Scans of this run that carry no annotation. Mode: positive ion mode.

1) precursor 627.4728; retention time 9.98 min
102.0553,5
196.1326,4
233.1899,12
308.2582,100
309.2615,17
377.2795,42
378.2826,10
525.8976,5
627.4739,32

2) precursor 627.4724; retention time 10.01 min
102.0552,5
196.1339,4
233.1898,13
234.1927,3
308.2579,100
309.2612,20
377.2799,39
378.2841,9
525.8969,5
526.8903,4
543.9028,4
627.4725,29

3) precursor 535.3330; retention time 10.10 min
251.0481,18
282.2791,20
299.3060,6
307.1091,42
308.1125,12
363.1718,100
364.1742,24
365.1768,5
419.2348,39
420.2422,16
441.2208,7
475.2966,11
497.2798,49
498.2833,5

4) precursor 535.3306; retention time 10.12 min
251.0461,15
282.2778,13
283.2785,4
299.3109,4
307.1094,48
308.1114,11
363.1708,100
364.1742,23
365.1787,8
419.2332,40
420.2375,17
441.2162,7
475.2954,8
497.2776,42

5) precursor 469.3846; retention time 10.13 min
137.1335,3
142.9382,3
147.0899,4
155.0908,3
181.0822,6
184.1736,3
193.0831,3
267.1200,2
277.1359,5
286.1319,3
427.2075,4
428.2173,4
467.3734,5
469.3869,100

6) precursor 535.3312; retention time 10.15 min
251.0460,27
282.2774,19
299.3073,5
307.1089,56
308.1135,12
363.1718,100
364.1747,18
419.2356,30
420.2388,6
421.2368,4
441.2187,10
475.2982,9
497.2776,35
498.2824,6

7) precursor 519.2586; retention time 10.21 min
123.0398,6
191.1064,4
250.1442,16
251.0452,5
278.1373,5
307.1092,13
308.1124,9
363.1712,13
364.1758,25
365.1825,6
420.2398,9
421.2444,4
517.3698,5
519.2603,100

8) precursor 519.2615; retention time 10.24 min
181.0829,5
250.1395,5
251.0451,5
252.0539,5
307.1077,8
308.1135,12
363.1788,16
364.1781,35
419.2384,8
420.2368,9
421.2330,4
476.3024,5
517.3622,5
519.2617,100

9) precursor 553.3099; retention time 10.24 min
251.0469,10
281.2940,5
282.2757,5
296.2564,13
307.1096,23
308.1167,8
313.2930,7
363.1722,100
364.1754,18
419.2376,33
420.2391,15
475.3019,15
476.2950,8
551.6309,33

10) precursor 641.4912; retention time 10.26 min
102.0555,41
233.1891,100
234.1912,22
235.1944,3
279.1703,3
334.2367,12
391.2958,21
641.4894,24

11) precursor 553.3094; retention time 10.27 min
251.0457,20
252.0524,4
282.2803,16
296.2581,13
307.1089,52
308.1098,15
310.3127,6
363.1721,100
364.1743,18
419.2311,30
420.2387,10
475.2967,6
551.6341,8
553.3015,15

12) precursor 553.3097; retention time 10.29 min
123.0422,5
251.0455,21
282.2780,12
296.2621,5
307.1081,44
308.1094,11
363.1714,100
364.1775,21
365.1789,15
419.2333,24
420.2398,9
475.2986,11
476.3009,6
551.6346,13

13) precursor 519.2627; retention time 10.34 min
123.0436,5
251.0474,18
307.1086,25
308.1102,9
309.1140,5
329.1620,5
363.1719,14
364.1774,26
365.1752,12
419.2372,6
420.2368,19
423.0099,4
517.3857,6
519.2579,100

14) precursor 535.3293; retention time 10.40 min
251.0466,11
281.2957,9
282.2802,36
283.2804,5
299.3049,10
307.1079,38
308.1119,4
363.1717,100
364.1753,18
419.2345,20
420.2373,3
441.2191,3
497.2798,16
533.3560,3

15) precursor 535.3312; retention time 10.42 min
251.0464,30
252.0495,9
281.2951,15
282.2801,98
283.2811,13
299.3058,30
307.1094,43
308.1161,11
363.1712,100
364.1742,33
419.2327,36
420.2366,9
441.2210,8
497.2829,20

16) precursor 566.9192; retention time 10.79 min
146.9771,5
281.2958,17
282.2773,100
283.2810,12
299.3042,14
300.9103,6
309.3259,20
310.3102,89
311.3110,32
327.3382,24
328.3363,9
356.9373,7
523.8989,6
564.6091,6

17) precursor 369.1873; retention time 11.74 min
99.0453,99
113.0608,51
123.0416,85
181.0831,96
183.0627,49
209.0779,80
283.2686,55
305.1786,50
309.1354,56
309.1633,54
311.1570,100
337.1224,50
367.1725,77
367.3927,68

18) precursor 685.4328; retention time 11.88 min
271.1228,3
294.1658,4
329.1528,5
363.1888,4
403.1122,4
421.2241,3
455.2151,4
627.5350,3
683.5790,3
685.4348,100

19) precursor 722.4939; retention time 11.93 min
439.1996,5
495.2645,9
551.3304,10
607.3905,14
608.3962,5
663.4514,14
664.4545,8
685.4341,100
686.4364,11

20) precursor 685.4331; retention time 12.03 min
123.0422,2
132.9894,1
137.0587,1
194.0952,1
209.0803,1
233.1478,1
251.1258,1
252.1294,1
266.1734,1
327.1405,1
329.1624,1
343.1752,1
557.2909,1
685.4337,100

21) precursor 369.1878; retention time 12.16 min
86.1040,63
95.0878,62
121.0608,64
123.0408,99
143.0288,55
163.0843,95
181.0845,62
195.0971,93
209.0800,57
210.0736,59
239.1232,63
240.2311,100
251.1335,63
273.1620,59

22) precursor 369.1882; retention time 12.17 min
131.0863,57
137.0557,47
143.0868,37
179.1091,40
183.0590,62
209.0804,100
223.0910,49
235.1379,38
268.1271,38
279.0818,56
293.1704,39
327.2292,37
369.1898,69

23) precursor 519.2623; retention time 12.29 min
123.0424,13
165.0506,5
181.0802,6
197.0787,8
235.1257,6
251.0638,6
261.1483,5
299.1471,6
370.1890,6
389.1518,5
433.2707,6
489.2361,5
517.3805,9
519.2612,100

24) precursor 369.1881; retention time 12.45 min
123.0430,30
165.0870,30
177.0879,35
181.0856,39
183.0641,61
197.0741,34
206.1287,31
209.0766,100
223.0931,33
249.1141,29
251.1281,30
267.0890,32
367.1611,30
367.2469,26

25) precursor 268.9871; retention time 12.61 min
104.9884,100
136.0550,12
186.9884,10

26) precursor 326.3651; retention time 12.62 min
80.9456,8
82.9413,1
85.1028,1
104.9879,16
184.2016,2
184.8817,7
185.1567,1
186.2134,20
186.9895,3
187.2149,4
244.9451,2
245.9474,1
246.9434,2
326.3637,100

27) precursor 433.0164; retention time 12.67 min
104.9955,100
186.9998,97
188.0037,4
269.0056,14

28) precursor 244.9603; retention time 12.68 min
80.9506,100
82.9470,23
96.0845,7
101.0829,6
104.9948,58
139.0577,7
162.0533,7
162.9123,5
163.0572,6
184.8903,6
243.2991,7

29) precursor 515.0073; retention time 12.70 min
104.9922,59
186.9944,100
187.9986,6
268.9978,48
270.0012,4

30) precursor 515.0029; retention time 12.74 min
104.9914,73
186.9930,100
187.9971,6
268.9954,47
269.9992,3

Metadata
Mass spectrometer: impact
Setting: static 24-well plate, 37 C
Time: 72 h
Run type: medium control
Medium: LB
Project: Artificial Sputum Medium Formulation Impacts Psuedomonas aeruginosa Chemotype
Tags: artificial sputum medium, ASM, Biofilm
Accession: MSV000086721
